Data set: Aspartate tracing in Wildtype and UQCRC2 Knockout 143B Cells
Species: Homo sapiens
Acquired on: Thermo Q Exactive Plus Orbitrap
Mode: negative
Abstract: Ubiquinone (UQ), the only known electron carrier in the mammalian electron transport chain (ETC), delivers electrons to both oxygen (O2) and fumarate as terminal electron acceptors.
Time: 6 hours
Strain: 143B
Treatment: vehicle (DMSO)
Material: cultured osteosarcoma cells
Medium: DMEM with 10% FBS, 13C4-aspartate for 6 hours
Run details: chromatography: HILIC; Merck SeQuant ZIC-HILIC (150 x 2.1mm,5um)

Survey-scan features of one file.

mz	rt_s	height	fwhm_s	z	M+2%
113.096	405	2.6e4	12	-	-
157.115	406	8.0e4	12	-	-
125.899	406	4.4e4	7	-	-
227.092	406	2.9e4	41	-	-
134.893	406	2.7e4	25	-	-
157.117	407	7.1e4	7	-	-
187.107	407	5.3e4	20	-	-
251.101	407	2.6e4	10	-	-
212.038	407	2.5e4	6	-	-
325.143	409	5.3e4	9	-	-
77.968	409	4.5e4	119	-	-
282.084	409	2.4e4	17	-	-
83.024	410	1.8e5	7	-	-
206.066	410	1.6e5	19	-	-
145.050	410	1.3e5	10	-	-
91.029	410	1.1e5	6	-	-
92.024	410	7.6e4	6	-	-
121.051	410	7.5e4	7	-	-
136.050	410	7.2e4	7	-	-
134.035	410	6.5e4	6	-	-
105.044	410	6.4e4	6	-	-
81.044	410	4.5e4	41	-	-
82.040	410	4.5e4	7	-	-
189.076	410	3.8e4	22	-	-
186.157	410	3.2e4	126	-	-
175.061	410	3.0e4	6	-	-
198.953	410	3.0e4	65	-	-
149.045	410	2.8e4	6	-	-
99.924	410	2.8e4	22	-	-
120.055	412	7.2e4	6	-	-
118.040	412	4.6e4	7	-	-
95.024	412	4.3e4	58	-	-
201.076	412	3.3e4	32	-	-
93.030	412	3.1e4	13	-	-
209.118	412	2.8e4	6	-	-
163.075	412	2.5e4	7	-	-
153.991	412	2.5e4	16	-	-
152.001	413	4.7e4	19	-	-
162.040	413	4.0e4	20	-	-
308.013	413	3.5e4	30	-	-
317.099	413	3.1e4	10	1	-
90.026	413	2.5e4	14	-	-
351.049	413	2.3e4	10	-	-
218.022	415	1.4e5	25	-	-
168.077	415	7.0e4	16	-	-
413.136	415	3.7e4	28	-	-
235.953	415	3.6e4	36	-	-
114.934	415	3.5e4	32	-	-
196.028	415	3.3e4	10	-	-
229.071	415	2.8e4	37	-	-
208.097	415	2.8e4	9	-	-
406.902	416	8.4e4	25	1	-
258.015	416	4.5e4	26	-	-
162.956	416	4.4e4	28	-	-
225.054	416	3.5e4	19	-	-
196.064	416	3.2e4	20	-	-
361.140	416	3.1e4	13	-	-
119.034	416	2.5e4	9	-	-
134.893	416	2.5e4	13	-	-
150.055	416	2.5e4	9	-	-
246.057	416	2.5e4	26	-	-
329.124	416	2.3e4	19	-	-
331.091	416	2.4e4	22	-	-
163.039	418	1.7e5	16	-	-
355.033	418	6.5e4	16	-	-
308.057	418	5.3e4	42	-	-
146.965	418	5.0e4	26	-	-
88.003	418	3.2e4	45	-	-
491.988	418	2.9e4	16	-	-
79.956	418	2.9e4	10	-	-
132.029	418	2.3e4	20	-	-
232.924	418	1.1e5	29	-	-
421.078	418	1.0e5	18	-	-
336.898	418	4.4e4	21	-	-
600.130	418	2.7e4	14	1	-
300.025	419	6.4e4	20	-	-
125.899	419	5.6e4	9	-	-
586.178	419	5.1e4	13	1	-
599.133	419	4.0e4	13	-	-
108.020	419	4.0e4	9	-	-
181.062	419	3.6e4	13	-	-
427.086	419	3.2e4	22	-	-
215.092	419	3.0e4	14	-	-
217.991	419	2.9e4	14	-	-
156.110	419	2.7e4	42	-	-
191.019	419	2.5e4	6	-	-
228.098	419	2.5e4	12	-	-
405.104	419	1.9e5	17	1	-
265.044	419	1.6e5	16	1	-
594.211	419	1.5e5	15	1	5
598.134	419	5.8e4	13	-	-
602.153	419	2.6e4	13	-	-
564.183	420	1.3e5	13	1	18
119.049	420	1.2e5	17	-	-
140.070	420	1.1e5	62	-	-
417.060	420	8.5e4	13	-	-
259.129	420	6.8e4	13	-	-
385.128	420	4.1e4	14	-	-
356.028	420	3.7e4	14	-	-
602.242	420	3.5e4	22	-	-
586.164	420	3.2e4	14	-	-
126.091	420	2.9e4	43	-	-
109.028	420	2.9e4	65	-	-
432.008	420	2.5e4	14	-	-
253.997	421	3.4e4	19	-	-
107.035	422	1.6e5	20	-	-
139.006	422	9.7e4	38	-	-
92.024	422	6.1e4	9	-	-
148.050	422	5.2e4	10	-	-
134.035	422	4.9e4	6	-	-
130.040	422	4.8e4	6	-	-
118.040	422	3.9e4	6	-	-
222.043	422	3.3e4	20	-	-
93.000	422	2.6e4	19	-	-
134.060	422	2.6e4	14	-	-
313.931	422	2.6e4	59	-	-
113.034	422	2.5e4	6	-	-
403.555	422	2.3e4	14	-	-
99.007	423	4.1e4	44	-	-
126.055	423	4.0e4	88	-	-
129.037	423	3.9e4	54	-	-
198.953	423	3.8e4	6	-	-
184.061	423	3.2e4	14	-	-
116.034	423	3.2e4	19	-	-
419.055	423	3.1e4	16	-	-
348.087	424	2.3e4	13	-	-
105.018	425	4.5e4	23	-	-
216.098	425	3.9e4	12	-	-
149.044	425	3.5e4	16	-	-
341.171	425	3.5e4	12	-	-
369.098	425	3.3e4	14	1	-
179.055	425	3.0e4	6	-	-
154.094	425	2.6e4	9	-	-
369.110	425	9.1e4	26	-	-
423.102	425	3.7e4	20	1	20
220.046	426	1.3e5	22	1	-
242.041	426	1.1e5	26	-	-
151.060	426	8.1e4	19	-	-
157.115	426	8.0e4	22	-	-
125.899	426	3.6e4	9	-	-
391.092	426	3.2e4	30	-	-
413.123	426	3.1e4	26	-	-
175.071	426	3.0e4	16	-	-
146.045	426	2.8e4	17	-	-
163.075	426	2.8e4	17	-	-
111.080	426	2.7e4	25	-	-
93.030	426	2.5e4	9	-	-
215.092	426	2.5e4	9	-	-
166.086	426	2.5e4	12	-	-
246.109	428	7.2e4	23	-	-
272.883	428	4.6e4	23	-	-
127.896	428	2.6e4	20	-	-
153.991	428	2.3e4	6	-	-
260.039	429	7.4e4	25	1	-
326.011	429	2.9e4	15	-	-
79.956	429	2.9e4	45	-	-
201.149	429	2.5e4	13	-	-
453.116	429	2.4e4	13	-	-
150.001	431	4.4e4	65	-	-
108.020	431	4.1e4	7	-	-
164.107	431	3.3e4	25	-	-
165.055	431	3.1e4	46	-	-
133.086	431	2.9e4	6	-	-
130.040	432	4.3e4	7	-	-
118.040	432	3.9e4	10	-	-
328.925	432	3.6e4	71	-	-
125.899	432	3.0e4	6	-	-
122.966	432	2.9e4	44	-	-
169.133	432	2.8e4	6	-	-
99.924	432	2.6e4	13	-	-
165.091	432	2.3e4	10	-	-
195.905	434	4.9e4	96	-	-
215.055	434	3.1e4	29	-	-
115.002	434	2.9e4	45	-	-
150.066	434	2.8e4	7	-	-
90.932	435	1.1e5	118	-	-
78.958	435	9.0e4	149	-	-
196.074	435	4.6e4	16	-	-
78.965	435	3.7e4	55	-	-
148.050	435	3.4e4	6	-	-
198.113	435	2.4e4	15	-	-
400.129	435	3.2e4	19	-	-
264.037	435	2.4e4	41	-	-
173.092	436	1.5e5	16	-	-
144.065	436	3.5e4	86	-	-
132.029	436	3.1e4	7	-	-
152.071	436	2.9e4	17	-	-
99.080	436	2.5e4	49	-	-
172.097	436	2.3e4	9	-	-
171.076	438	5.4e4	19	-	-
162.040	438	4.5e4	16	-	-
125.898	438	4.3e4	10	-	-
162.958	438	3.5e4	22	-	-
174.946	438	3.4e4	35	-	-
156.138	438	3.0e4	46	-	-
105.054	438	2.8e4	42	-	-
191.107	438	2.4e4	17	-	-
157.115	439	7.2e4	15	-	-
180.957	439	5.5e4	39	-	-
195.138	439	3.7e4	35	-	-
